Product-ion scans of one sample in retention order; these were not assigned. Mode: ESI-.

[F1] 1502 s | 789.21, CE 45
strong (>30%): 789.21
medium (5-30%): 104.94 109.81 149.85 255.32 308.46 311.59 340.17 426.32 498.33 546.13 602.24 687.31

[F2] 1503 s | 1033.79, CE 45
strong (>30%): 130.38 231.17 411.48 1033.80
medium (5-30%): 114.12 120.73 125.47 157.22 159.28 202.39 211.93 255.39 284.59 408.60 517.89 657.30 1027.66

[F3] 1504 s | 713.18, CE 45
strong (>30%): 161.02 189.63 236.10 265.09 359.95 372.82 597.88 613.68 669.19 713.19
medium (5-30%): 103.30 104.06 228.22 278.41 422.64 428.98

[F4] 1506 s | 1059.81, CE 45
strong (>30%): 1059.81
medium (5-30%): 109.86 133.74 135.96 140.76 143.37 203.25 231.10 235.75 279.23 301.60 357.50 389.19 457.15 497.91 556.61 682.94 683.75

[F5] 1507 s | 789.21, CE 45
strong (>30%): 789.21
medium (5-30%): 149.19 152.92 164.80 178.91 185.21 238.11 259.55 288.05 292.90 304.89 313.11 323.22 345.06 383.58 443.53 498.89 718.53

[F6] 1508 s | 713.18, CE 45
strong (>30%): 208.55 669.19 713.18
medium (5-30%): 107.91 119.91 127.92 133.14 175.33 201.34 201.52 242.40 254.24 368.34

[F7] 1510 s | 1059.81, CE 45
strong (>30%): 1059.81
medium (5-30%): 103.27 126.57 144.72 148.40 160.88 163.99 166.17 175.03 189.14 199.40 211.09 245.04 450.38 467.99 497.34 781.01 783.49

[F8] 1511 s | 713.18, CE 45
strong (>30%): 669.19 713.18
medium (5-30%): 112.36 115.19 189.97 196.41 213.19 238.42 272.23 351.04 353.13 398.12 404.50 608.37 634.37 670.19 679.85 684.56

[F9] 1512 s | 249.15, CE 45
strong (>30%): 121.02 124.84 126.77 154.32 157.82 175.13 208.09 228.09 249.15

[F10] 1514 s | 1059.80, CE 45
strong (>30%): 1059.81
medium (5-30%): 107.39 116.47 122.18 143.51 171.33 188.53 221.08 354.78 412.85 441.64 458.01 458.17 517.91 745.84 991.10

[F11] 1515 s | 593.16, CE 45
strong (>30%): 125.79 132.39 135.94 146.26 153.26 162.34 214.20 238.80 278.54 281.03 424.93 593.16
medium (5-30%): 193.09 212.95 389.59

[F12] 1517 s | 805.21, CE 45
strong (>30%): 114.13 135.36 173.74 185.92 193.99 216.92 225.57 262.80 267.55 341.13 423.65 446.25 636.37 679.24 680.73 681.40 805.20

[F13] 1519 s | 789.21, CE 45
strong (>30%): 789.21
medium (5-30%): 101.52 124.83 151.50 198.49 221.52 228.23 342.40 364.66 379.58 399.42 415.90 466.79 470.28

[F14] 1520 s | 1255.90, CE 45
strong (>30%): 106.68 120.10 122.16 140.02 151.57 179.25 191.33 197.97 216.29 222.70 263.95 365.37 411.16 433.65 827.66 835.06 902.73 1129.37

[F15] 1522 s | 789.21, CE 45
strong (>30%): 789.21
medium (5-30%): 103.11 116.33 150.71 155.19 156.24 162.41 205.80 210.14 258.33 284.00 294.62 302.21 307.62 315.64 326.46 339.37

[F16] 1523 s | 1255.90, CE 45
strong (>30%): 104.05 114.25 141.98 166.60 170.02 171.03 197.90 240.81 269.68 294.96 331.45 365.17 440.22 896.28 1129.34 1164.37 1209.07 1218.31

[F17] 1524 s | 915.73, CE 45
strong (>30%): 112.50 113.78 121.64 125.54 133.77 169.61 209.54 264.33 369.88 389.33 403.87 466.32 551.59 554.29 659.29

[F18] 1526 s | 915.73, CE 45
strong (>30%): 131.65 236.70 288.60 332.93 345.99 403.24 415.13 423.82 465.32 480.11 554.82 608.23 653.95 678.71 701.01 883.87

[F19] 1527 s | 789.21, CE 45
strong (>30%): 789.21
medium (5-30%): 131.50 132.08 138.42 156.38 267.02 269.76 270.90 446.44 570.43 608.15 693.31

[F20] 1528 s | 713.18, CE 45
strong (>30%): 669.19 713.18
medium (5-30%): 106.15 107.66 129.25 134.90 167.89 175.27 187.12 204.12 205.58 286.71 372.62

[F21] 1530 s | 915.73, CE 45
strong (>30%): 100.87 111.48 136.46 147.57 154.13 178.71 257.32 263.77 307.08 311.10 330.47 833.57

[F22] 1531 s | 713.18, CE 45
strong (>30%): 130.77 152.93 190.66 282.27 577.12 669.19 713.18
medium (5-30%): 105.39 119.32 121.47 130.55 229.06 264.49 292.32 420.66 446.72 602.92 642.87

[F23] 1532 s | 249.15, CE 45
strong (>30%): 103.65 111.11 113.85 129.98 135.10 153.65 158.40 192.93 199.01 205.48 220.14 225.21 234.84 242.62

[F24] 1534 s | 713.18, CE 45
strong (>30%): 669.19 713.18
medium (5-30%): 132.98 145.11 149.43 175.19 195.09 198.00 204.87 212.63 314.28 372.02 428.71 495.33 512.82 516.02 553.95 621.75

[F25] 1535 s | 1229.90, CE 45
strong (>30%): 107.58 108.13 119.40 173.47 395.09 637.23 660.07 1024.97 1129.34 1165.21

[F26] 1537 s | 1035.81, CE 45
strong (>30%): 118.83 149.93 179.35 278.97 387.63 584.54 589.82 624.42 642.85 904.53 1001.54 1035.79

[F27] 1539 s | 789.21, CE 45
strong (>30%): 789.21
medium (5-30%): 109.10 118.09 128.32 153.92 178.89 220.26 293.90 313.30 374.62 379.98 390.72 460.93 491.97 619.99 653.69 673.43 706.67

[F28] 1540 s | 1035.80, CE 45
strong (>30%): 110.01 113.68 125.86 155.08 159.13 163.01 179.04 181.92 189.91 202.90 270.48 304.22 484.67 539.23 552.47 775.03 1019.45 1035.80

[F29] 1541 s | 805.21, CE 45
strong (>30%): 123.99 126.79 145.18 150.34 156.21 156.32 160.55 165.22 165.45 195.12 277.80 328.53 345.04 403.71 428.10 444.26 601.63 805.21

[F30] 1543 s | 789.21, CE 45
strong (>30%): 789.21
medium (5-30%): 104.48 113.68 114.58 116.19 135.70 153.90 155.07 164.82 216.12 317.18 352.25 375.90 380.04 405.12

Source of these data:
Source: Hevea confusa
MS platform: Thermo LTQ XL
Material: latex
Method: negative mode, reversed phase C18
This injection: sample source: Latex; species: H. confusa; chromatography: Reversed phase; CERI L-column3 C18 Metal-Free column (100 x 2mm, 2µm)
Study: Comprehensive lipidomic analysis of six Hevea species and varieties related to latex biosynthesis
Repository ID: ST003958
